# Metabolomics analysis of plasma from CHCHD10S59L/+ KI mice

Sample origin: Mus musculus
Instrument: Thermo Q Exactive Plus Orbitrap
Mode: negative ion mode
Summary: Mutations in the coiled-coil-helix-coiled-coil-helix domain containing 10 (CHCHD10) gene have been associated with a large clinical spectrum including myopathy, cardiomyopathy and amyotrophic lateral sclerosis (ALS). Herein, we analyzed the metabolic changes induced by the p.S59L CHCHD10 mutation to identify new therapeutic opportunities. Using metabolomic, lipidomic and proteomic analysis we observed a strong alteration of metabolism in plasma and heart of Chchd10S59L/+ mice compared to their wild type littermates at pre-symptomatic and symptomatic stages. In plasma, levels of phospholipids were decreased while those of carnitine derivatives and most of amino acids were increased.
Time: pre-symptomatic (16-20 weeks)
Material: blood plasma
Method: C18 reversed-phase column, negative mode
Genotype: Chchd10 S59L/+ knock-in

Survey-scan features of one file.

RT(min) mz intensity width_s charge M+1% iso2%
8.71 276.092 2.5e5 3 - - -
8.71 601.198 1.8e5 3 2 71 -
8.72 253.029 5.1e5 4 - - -
8.72 118.926 3.4e5 2 - - -
8.73 227.092 4.6e5 6 - - -
8.73 223.182 4.6e5 53 - - -
8.73 168.836 1.7e5 13 - - -
8.73 207.931 1.1e6 47 - - -
8.73 138.019 2.2e5 6 - - -
8.73 159.056 1.8e5 4 - - -
8.74 170.118 1.7e5 5 - - -
8.74 238.122 6.9e5 4 - - -
8.74 118.926 3.6e5 2 - - -
8.75 248.151 1.1e6 4 1 13 -
8.75 224.106 2.9e5 4 - - -
8.75 240.119 1.9e5 4 - - -
8.75 231.087 1.7e5 6 - - -
8.75 220.061 2.1e5 3 1 18 -
8.76 134.894 6.6e5 19 - - -
8.76 117.918 6.2e5 30 - - -
8.76 302.071 3.1e5 5 - - -
8.76 170.833 2.4e5 13 - - -
8.76 113.925 1.0e6 62 - - -
8.76 103.919 5.8e5 19 - - -
8.76 178.977 1.8e5 9 - - -
8.77 240.085 9.9e5 3 1 10 -
8.77 333.120 3.7e5 4 - - -
8.77 211.918 2.7e5 7 - - -
8.77 239.903 2.5e5 13 - - -
8.77 177.956 2.7e5 59 - - -
8.77 100.932 2.1e5 2 - - -
8.78 196.010 6.1e5 6 1 7 9
8.78 225.897 2.2e5 12 - - -
8.78 315.176 1.7e5 8 - - -
8.79 287.114 3.0e5 4 - - -
8.79 454.239 1.8e5 3 1 24 -
8.79 314.173 9.5e5 9 - - -
8.79 459.094 1.9e5 3 1 32 -
8.79 368.145 1.7e5 8 - - -
8.80 494.178 2.7e5 3 1 22 -
8.80 328.966 1.8e5 5 - - -
8.81 334.983 3.4e5 5 1 12 -
8.81 118.926 3.2e5 6 - - -
8.81 313.152 4.8e5 4 - - -
8.81 372.194 4.3e5 4 1 28 -
8.81 136.039 2.5e5 3 - - -
8.81 198.936 2.3e5 26 - - -
8.81 427.082 2.0e5 5 1 28 -
8.81 265.031 1.8e5 6 - - -
8.82 120.044 1.1e6 4 1 8 -
8.82 258.146 4.5e5 3 1 12 -
8.82 101.060 2.5e5 10 - - -
8.82 196.134 2.1e5 3 - - -
8.82 232.023 5.1e5 4 1 13 -
8.82 116.049 4.7e5 9 - - -
8.82 248.117 3.2e5 3 - - -
8.82 215.092 1.9e5 5 - - -
8.82 315.107 2.2e5 3 - - -
8.83 313.081 3.4e5 3 1 15 -
8.83 259.014 3.2e5 6 1 12 -
8.83 188.035 3.9e5 6 - - -
8.84 274.070 5.3e5 3 1 12 -
8.84 294.096 2.4e5 5 1 25 -
8.85 269.102 2.2e5 5 - - -
8.85 252.086 2.1e5 4 - - -
8.86 211.097 2.0e5 5 - - -
8.87 427.219 1.7e5 3 - - -
8.87 193.050 2.0e5 7 - - -
8.88 456.201 7.6e5 3 1 19 -
8.88 244.119 3.5e5 5 1 15 -
8.88 488.228 1.2e6 4 1 18 -
8.88 227.092 4.4e5 10 1 18 -
8.89 310.134 3.6e5 5 1 21 -
8.89 278.107 2.9e5 5 - - -
8.90 129.091 4.3e5 5 - - -
8.90 243.124 2.6e5 8 1 17 -
8.90 447.094 1.9e5 5 - - -
8.90 211.038 6.4e5 5 1 10 -
8.90 207.066 5.2e5 6 1 14 -
8.90 385.118 3.2e5 4 - - -
8.90 253.023 3.0e5 6 - - -
8.90 279.026 2.1e5 5 - - -
8.90 241.108 1.9e5 4 - - -
8.90 407.100 2.8e5 4 1 25 -
8.90 231.040 2.2e5 6 - - -
8.91 413.118 3.7e5 4 1 21 -
8.91 109.065 3.4e5 6 - - -
8.91 391.136 9.1e5 4 1 19 -
8.91 318.005 8.6e5 6 1 17 -
8.91 304.026 4.9e5 6 1 8 -
8.91 400.083 3.4e5 4 - - -
8.91 290.010 2.4e5 6 - - -
8.91 385.992 2.3e5 6 - - -
8.91 381.108 2.3e5 3 1 22 -
8.92 240.085 7.5e5 4 1 13 -
8.92 331.039 4.5e5 7 - - -
8.92 294.990 2.7e5 6 - - -
8.92 216.099 2.4e5 3 - - -
8.92 325.022 5.3e5 7 - - -
8.92 130.086 2.4e5 4 - - -
8.92 256.119 2.2e5 4 - - -
8.92 393.010 1.8e5 7 - - -
8.93 307.140 6.8e5 3 1 15 -
8.96 274.070 4.8e5 4 1 18 -
8.96 118.926 3.5e5 7 - - -
8.96 325.177 1.9e5 3 - - -
8.96 201.077 1.8e5 8 - - -
8.97 229.108 8.8e5 4 - - -
8.98 117.918 4.5e5 15 - - -
8.98 349.178 2.7e5 3 1 18 -
8.99 326.123 3.7e5 7 1 15 -
8.99 313.152 1.7e5 3 - - -
8.99 252.086 2.4e5 4 - - -
8.99 234.971 2.1e5 3 - - -
9.00 250.084 3.6e5 3 - - -
9.00 164.071 2.3e5 3 - - -
9.00 217.108 6.6e5 4 1 11 -
9.00 199.097 3.2e5 4 - - -
9.00 103.919 4.6e5 12 - - -
9.00 118.926 3.3e5 4 - - -
9.00 158.090 2.5e5 5 - - -
9.00 270.097 2.4e5 3 1 20 -
9.01 294.097 2.1e5 5 - - -
9.01 228.124 2.5e5 5 1 14 -
9.03 189.016 7.8e5 3 1 9 -
9.03 250.988 3.8e5 3 1 11 -
9.03 225.074 2.7e5 6 - - -
9.04 220.955 5.8e5 4 - - -
9.04 249.958 2.6e5 3 - - -
9.04 242.140 5.8e5 9 1 15 -
9.04 115.075 3.5e5 14 - - -
9.06 451.294 2.5e5 3 - - -
9.06 272.151 1.7e5 3 - - -
9.08 257.094 4.2e5 4 - - -
9.08 265.120 3.5e5 3 1 16 -
9.08 304.188 2.4e5 4 1 19 -
9.08 144.045 2.2e5 4 - - -
9.09 240.028 5.7e5 3 1 12 -
9.09 218.046 5.4e5 3 1 12 -
9.09 151.039 2.3e5 1 - - -
9.09 265.031 1.7e5 6 - - -
9.09 282.146 4.4e5 3 1 14 -
9.09 130.065 2.9e5 3 - - -
9.10 445.079 4.9e5 4 1 21 -
9.10 118.926 3.3e5 3 - - -
9.10 239.054 2.0e5 4 - - -
9.11 127.075 6.0e5 5 - - -
9.11 275.104 3.7e5 3 1 14 -
9.11 259.014 2.7e5 6 - - -
9.11 151.039 8.7e5 3 1 11 -
9.12 159.102 3.5e5 5 - - -
9.12 373.191 3.4e5 3 - - -
9.13 194.045 1.1e6 4 1 10 -
9.13 281.115 7.2e5 3 1 15 -
9.13 383.220 6.5e5 4 1 21 -
9.13 469.166 2.8e5 3 1 30 -
9.14 262.034 2.2e5 4 - - -
9.14 145.086 2.8e5 3 - - -
9.14 230.140 2.2e5 5 - - -
9.14 231.124 2.0e5 5 - - -
9.15 252.053 6.3e5 4 1 12 -
9.15 261.135 1.8e5 3 - - -
9.15 273.008 6.4e5 6 1 12 5
9.15 373.178 2.9e5 3 1 28 -
9.15 286.070 2.2e5 3 - - -
9.16 241.120 2.1e5 4 - - -
9.16 118.926 3.2e5 2 - - -
9.17 347.136 9.0e5 4 1 16 5
9.17 237.041 1.7e5 4 - - -
9.18 198.113 1.1e6 3 1 12 -
9.18 369.117 1.8e5 4 - - -
9.19 371.219 6.1e5 6 1 20 -
9.19 361.191 2.2e5 3 1 21 31
9.20 102.956 9.7e5 27 - - -
9.20 164.927 4.5e5 47 - - -
9.20 231.932 3.9e5 44 - - -
9.20 272.055 3.4e5 4 1 15 -
9.20 104.953 3.3e5 4 - - -
9.20 212.129 2.7e5 3 - - -
9.20 166.924 1.7e5 40 - - -
9.20 160.076 1.8e5 4 - - -
9.20 398.230 2.9e5 3 1 18 -
9.20 490.239 1.7e5 5 1 22 -
9.21 283.167 1.1e6 3 1 19 -
9.21 465.309 4.0e5 3 1 35 -
9.21 237.125 1.7e5 3 - - -
9.22 228.124 1.1e6 3 1 12 -
9.22 304.081 2.6e5 3 - - -
9.23 322.128 1.8e5 4 - - -
9.23 210.150 2.1e5 4 - - -
9.24 183.066 2.9e5 3 - - -
9.24 201.113 5.5e5 5 1 11 -
9.26 229.108 5.1e5 5 - - -
9.26 357.204 4.5e5 5 1 18 -
9.26 242.140 8.3e5 4 1 13 -
9.26 198.150 4.5e5 3 1 14 -
9.27 257.103 8.8e5 5 1 15 -
9.27 203.002 4.7e5 6 - - -
9.27 289.039 4.4e5 5 1 12 -
9.28 118.926 3.4e5 6 - - -
